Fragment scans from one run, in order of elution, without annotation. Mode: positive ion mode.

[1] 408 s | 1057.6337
141.0524	61
155.0667	41
173.1297	31
184.0733	100
185.0760	36
201.1662	58
204.1817	31
423.2880	62
501.3452	86
541.3196	49
595.2404	97
596.2553	48
601.2590	65
602.2761	30

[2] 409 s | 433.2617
105.0730	29
109.0235	37
145.1033	30
157.1037	32
165.0930	99
187.1514	33
188.0697	32
253.1992	30
255.2064	31
331.2217	100
332.2273	33
355.2280	30
356.2318	35
373.2318	76

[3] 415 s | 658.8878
124.1093	10
149.1303	10
161.1309	28
255.2052	9
261.2211	11
313.2720	12
314.2778	9
335.2118	9
349.1676	17
416.3577	20
417.3609	9
525.3654	31
622.0354	12
658.8812	100

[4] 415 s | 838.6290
114.0870	3
145.1068	2
147.1187	2
161.1342	5
173.1306	3
201.1586	2
255.2096	21
261.2238	3
433.2598	3
513.3356	2
695.4888	2
820.6108	6
821.5995	3
838.6212	100

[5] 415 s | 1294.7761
126.1261	7
155.0719	12
255.2052	9
261.2196	9
349.2419	5
398.3236	9
399.3420	7
416.3513	29
417.3572	7
423.2829	5
695.4656	5
838.6163	7
839.6202	8
1294.7681	100

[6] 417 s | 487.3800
149.0974	5
155.0090	5
165.0913	4
178.0451	5
184.0712	18
196.0618	10
280.3083	5
313.2732	29
314.2799	11
326.3081	11
449.2961	5
472.3068	5
485.3269	5
487.3740	100

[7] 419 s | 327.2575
81.0675	30
91.0531	72
93.0687	85
95.0839	100
105.0691	52
107.0836	64
109.1000	55
119.0841	22
121.1012	31
133.0995	13
135.1155	24
149.1292	13
267.1629	37
285.1739	24

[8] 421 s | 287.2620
77.0379	11
79.0549	19
81.0671	12
91.0498	13
93.0690	23
95.0845	100
107.0855	23
109.1002	36
121.0999	45
135.1154	32
149.1306	23
151.1430	11
190.9629	30
233.2276	11

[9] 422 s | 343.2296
143.0033	14
167.0751	19
168.0923	25
195.0846	40
223.0758	43
240.2306	18
255.2266	17
279.1024	14
284.2950	100

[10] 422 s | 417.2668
95.0767	5
97.1010	6
107.0783	5
145.0969	4
173.0944	4
173.1356	4
186.0967	4
214.1714	5
315.2296	23
316.2278	5
339.2320	4
357.2430	6
380.3048	4
417.2623	100

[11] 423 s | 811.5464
417.2594	100
418.2650	23
419.2749	25
420.2792	4
421.2944	9

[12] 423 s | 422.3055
107.0864	21
146.0780	22
151.0757	100
152.0778	22
156.0783	30
157.1029	21
163.0729	25
165.0900	24
177.0907	83
179.0851	22
191.1045	77
205.1214	23
419.2746	40
420.2762	58

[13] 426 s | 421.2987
109.0970	20
128.0698	91
135.0835	21
137.0975	22
146.0809	58
152.1066	17
156.0782	17
165.0910	100
166.0963	24
385.3518	36
386.3349	67
403.3641	44
404.3726	19
419.2745	20

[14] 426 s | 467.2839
95.0839	5
98.9818	11
109.1016	7
149.0956	97
150.0984	13
155.0109	23
174.1038	9
175.1125	26
187.1441	11
189.1265	100
190.1312	18
203.1413	15
313.2737	21
411.3618	7

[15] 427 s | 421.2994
84.0773	24
128.0704	23
135.0792	11
146.0810	11
165.0913	57
328.2651	19
335.1827	12
356.3314	12
384.3271	100
385.3291	42
386.3380	10
401.3527	61
402.3568	51
403.3680	26

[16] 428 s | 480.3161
95.0840	6
107.0845	7
121.0983	11
135.1148	7
137.0905	7
144.0802	10
147.0908	5
163.1503	5
165.0910	100
166.0957	10
189.1266	5
214.1209	6
339.2892	95
340.2905	15

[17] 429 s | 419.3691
110.0589	12
122.0579	11
164.1076	16
165.0908	17
317.1779	12
328.2625	22
335.1876	31
353.2014	23
383.3418	13
384.3247	100
385.3323	23
401.3532	70
402.3558	28
417.2604	13

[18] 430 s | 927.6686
317.1784	14
335.1895	95
336.1933	17
353.2000	100
354.2033	19
371.2090	19
372.2146	4
595.4036	31
596.4059	10
613.4131	17
614.4158	7
631.4219	13
632.4260	5

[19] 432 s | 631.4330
317.1762	11
318.1773	4
319.2210	8
333.2419	14
335.1892	100
336.1933	25
353.1993	71
354.2048	14
358.2106	4

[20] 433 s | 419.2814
98.0580	16
173.1280	22
176.1043	17
184.0720	20
196.0596	18
317.1815	25
317.2427	28
335.1901	100
339.2012	17
353.2009	56
359.2532	21
384.3212	32
401.3472	40
417.2587	36

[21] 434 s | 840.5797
146.9819	64
339.2910	39
340.2898	9
361.2742	11
485.2122	9
485.2647	100
486.2236	9
486.2646	27
501.3551	8
544.2783	12
544.3367	100
545.2603	7
545.3405	18
546.2681	7

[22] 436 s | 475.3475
134.0590	5
147.1166	6
149.0947	7
165.0903	63
178.0484	33
179.0547	5
196.0611	100
197.0631	24
204.1113	5
205.1181	10
428.3252	7
454.2920	6
472.3086	10
473.3158	6

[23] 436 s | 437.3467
109.0998	24
145.1002	29
161.1328	41
163.1482	24
175.1475	39
185.1285	25
189.1645	45
201.1647	38
203.1798	27
215.1794	100
227.1792	29
229.1948	39
391.3361	59
437.3422	54

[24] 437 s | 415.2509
95.0852	4
109.1005	5
136.0352	4
149.1315	4
153.1257	4
159.1119	4
197.1249	3
313.2135	53
314.2117	6
320.2575	4
337.2074	9
355.2247	10
413.3272	5
415.2451	100

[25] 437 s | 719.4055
185.0451	2
211.1354	2
243.0835	2
251.1273	2
307.2241	4
308.2246	2
345.2445	3
393.2607	7
394.2614	3
469.2056	13
470.2107	4
491.2635	25
492.2636	8
719.4003	100

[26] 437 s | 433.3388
135.1158	16
147.1196	20
159.1149	18
161.1339	16
175.1464	17
189.1635	40
199.1477	21
253.1937	16
271.2042	32
283.2442	45
289.2173	100
290.2184	28
301.2486	31
433.3329	21

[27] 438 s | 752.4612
162.0214	9
165.0905	31
179.0477	60
233.0588	21
234.0611	4
245.0594	4
308.0911	100
309.0927	17
310.0883	5
427.3566	7

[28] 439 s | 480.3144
109.0993	5
135.1162	4
144.0809	8
154.0506	5
155.0091	5
165.0902	50
205.1228	10
265.2542	4
308.2945	18
339.2887	100
340.2906	19

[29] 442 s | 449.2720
95.0854	15
105.0687	12
112.9983	35
133.1013	14
147.1154	11
149.0961	14
161.1325	12
169.0245	31
178.0475	11
189.1235	15
196.0598	15
263.2347	10
337.2719	100
338.2745	20

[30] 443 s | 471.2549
98.9835	56
134.9804	20
145.1012	9
147.1169	13
155.0097	100
161.1317	11
175.1319	8
178.0559	8
196.0565	18
201.1607	12
203.1816	9
209.0166	8
337.2704	28
338.2713	11

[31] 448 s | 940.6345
104.1063	26
184.0733	9
485.2627	57
486.2655	16
522.3549	24
523.3585	6
544.3367	100
545.3412	28
546.3434	6

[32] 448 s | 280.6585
86.0948	16
104.1058	52
124.9986	18
131.0002	15
136.9295	21
149.0116	28
154.9400	27
162.9481	17
172.9513	24
184.0728	100
190.9624	49
198.9682	20
216.9789	67
228.9771	20

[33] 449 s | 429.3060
121.0635	22
165.1264	18
173.0957	20
181.1219	23
185.1323	26
229.1581	29
267.1743	41
285.1849	23
295.2039	18
297.2222	21
315.2321	27
393.2777	40
411.2889	100
412.2929	22

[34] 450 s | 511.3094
98.9851	6
121.0992	4
155.0100	18
173.0204	5
184.0714	5
265.2541	4
339.2885	100
340.2928	18

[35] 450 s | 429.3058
145.1002	19
165.1262	23
173.0943	23
181.1205	21
185.1308	24
225.1642	17
229.1585	35
267.1744	49
285.1837	32
297.2203	20
315.2299	28
393.2790	45
411.2882	100
412.2913	28

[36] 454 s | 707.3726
97.1029	3
151.1154	3
168.0628	3
184.0717	3
269.1681	2
313.2099	2
415.2437	7
415.3062	3
587.4150	2
704.3391	3
704.4114	3
705.4492	3
705.4927	3
707.3630	100

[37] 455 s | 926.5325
203.1385	18
260.1583	14
274.0866	20
343.1461	14
371.1373	80
372.1379	17
453.2992	18
456.2293	21
484.2220	100
485.2204	23
597.3102	47
598.3085	21
668.3354	34
739.3827	21

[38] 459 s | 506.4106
104.1059	76
105.1084	7
132.1013	34
184.0705	6
506.4053	100

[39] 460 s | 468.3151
98.9827	43
135.1168	8
140.0636	7
151.0788	6
155.0089	73
173.0210	7
191.1820	8
201.1639	6
219.1721	7
253.2210	7
296.2925	31
297.2849	9
327.2894	100
328.2845	21

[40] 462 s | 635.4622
243.0943	5
261.0994	8
317.2045	4
319.1884	5
337.2040	45
338.2058	15
339.1886	8
355.2157	100
356.2209	22
371.2072	4
373.2288	8

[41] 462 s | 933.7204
317.2084	6
337.2029	30
339.1891	27
340.1889	7
355.2162	100
356.2115	15
369.1929	13
373.2179	5
419.2793	5
631.4191	20
632.4270	14
633.4302	9
635.4542	40
636.4717	16

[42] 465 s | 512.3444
107.0855	21
119.0825	16
136.0391	100
149.1366	18
154.0479	20
177.1620	17
184.0726	49
215.1817	13
236.0887	14
339.2897	54
340.2961	20
341.2856	28
494.3277	35
495.3363	20

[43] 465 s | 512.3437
136.0377	31
154.0479	19
159.1169	7
161.1340	6
184.0724	51
220.0982	6
236.0866	7
250.1071	6
323.2731	7
339.2909	9
341.2841	9
494.3237	13
495.3254	7
512.3361	100

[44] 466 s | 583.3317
98.9821	18
104.1010	6
109.0262	8
123.1183	8
155.0108	100
156.0173	14
187.0974	7
243.0289	12
250.2517	6
267.2670	10
341.3055	47
421.2667	9
547.3222	6
558.0135	26

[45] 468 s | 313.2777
91.0532	62
93.0685	71
95.0474	21
95.0836	96
105.0692	100
107.0848	89
109.1002	65
113.0566	28
119.0837	53
121.0995	100
133.0998	65
135.1151	50
147.1143	31
161.1329	26

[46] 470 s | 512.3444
135.1163	73
136.0371	65
149.1309	58
154.0483	47
163.1473	34
177.1266	78
184.0718	52
191.1448	39
236.0925	98
250.1046	30
323.2743	36
341.2822	65
494.3256	100
495.3286	42

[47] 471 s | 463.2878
95.0818	11
98.9820	11
109.0990	6
121.0997	7
123.1155	5
127.0124	10
135.1161	6
151.0732	11
155.0117	13
161.1323	6
183.0392	13
191.1036	8
337.2738	100
338.2785	26

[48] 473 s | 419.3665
105.0698	12
119.0777	11
121.1009	12
145.0984	22
150.0908	16
173.1302	13
199.1402	12
357.2336	20
365.3187	14
369.1877	12
370.3104	100
371.3133	37
387.3323	21
417.2560	62

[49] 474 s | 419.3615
121.1004	13
147.1158	14
159.1142	16
187.1490	14
199.1474	16
213.1613	14
315.2296	29
357.2367	40
358.2470	11
365.3227	11
370.3116	74
371.3128	16
383.3248	13
417.2615	100

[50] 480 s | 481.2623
109.0997	22
137.0932	17
149.0222	14
151.0712	15
161.1049	14
165.0895	100
166.0937	19
191.1065	19
199.0909	14
205.1210	20
247.0833	16
306.9842	14
308.1602	15
391.2096	13

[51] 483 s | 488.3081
148.0359	20
152.0358	12
153.0392	17
166.0497	64
175.1500	10
192.0631	16
217.1923	13
258.1045	11
352.2256	58
353.2294	14
370.2370	100
371.2381	28
388.2477	64
389.2496	17

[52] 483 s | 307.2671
95.0838	12
105.0701	6
107.0834	10
109.1009	19
119.0829	5
121.1006	13
123.1156	17
135.1153	6
145.1011	6
147.1148	6
149.0949	100
149.1315	10
150.0971	14
159.1167	5

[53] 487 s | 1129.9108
323.2725	5
341.2838	14
359.2940	100
360.2977	25

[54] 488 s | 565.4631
135.1156	22
149.1313	29
163.1465	18
177.1629	14
181.1228	13
189.1637	11
195.1370	30
209.1543	13
249.1836	18
263.2013	17
323.2735	17
341.2843	20
359.2947	100
360.2997	29

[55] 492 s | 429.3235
115.0389	16
133.1017	19
145.1014	14
147.1147	21
149.0930	17
151.0761	22
159.1152	21
161.1340	41
173.1306	21
189.1283	14
281.2256	14
289.2120	29
395.2913	15
429.3179	100

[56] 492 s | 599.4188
137.0963	14
151.0748	11
165.0884	51
185.1327	11
189.1265	12
191.1411	13
203.1440	30
211.1497	10
221.1531	100
222.1541	12
247.1682	22
299.1980	12
313.2191	10
427.2803	12

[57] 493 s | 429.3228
115.0335	20
125.0941	6
134.0606	8
145.1031	8
147.1152	5
149.0975	9
151.0758	20
161.1331	19
191.1068	6
225.1647	5
253.1944	7
289.2157	17
411.2830	11
429.3182	100

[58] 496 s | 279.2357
81.0674	31
91.0533	63
93.0688	80
95.0837	100
105.0696	63
107.0856	64
109.0983	49
119.0836	37
121.0987	47
131.0828	45
135.1157	31
145.0988	52
147.1160	84
173.1331	27

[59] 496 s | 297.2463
91.0542	15
93.0687	15
95.0831	36
105.0687	42
107.0836	28
109.0997	14
119.0844	29
121.1003	24
131.0849	20
135.1151	19
147.1169	100
153.1258	16
163.1113	19
165.1285	20

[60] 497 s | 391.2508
150.1351	32
169.0258	27
170.9746	36
174.9884	28
189.0076	30
225.0417	100
227.0611	26
285.0794	32
299.0696	51
331.2235	87
349.1538	27
351.1602	68
353.1717	28
369.1696	36

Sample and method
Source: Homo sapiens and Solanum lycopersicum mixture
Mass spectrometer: maXis
Study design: Benchmark dataset of defined mixtures of four extracts (NIST human serum, two human fecal samples, tomato seedling) at different ratios, run in triplicate. Three chromatographic conditions were run on a qTOF to test ordination methods.
Extract: 70/30 methanol/water, SPE Oasis HLB
Material: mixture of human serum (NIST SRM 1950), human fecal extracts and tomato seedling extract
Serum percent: 0
Dataset: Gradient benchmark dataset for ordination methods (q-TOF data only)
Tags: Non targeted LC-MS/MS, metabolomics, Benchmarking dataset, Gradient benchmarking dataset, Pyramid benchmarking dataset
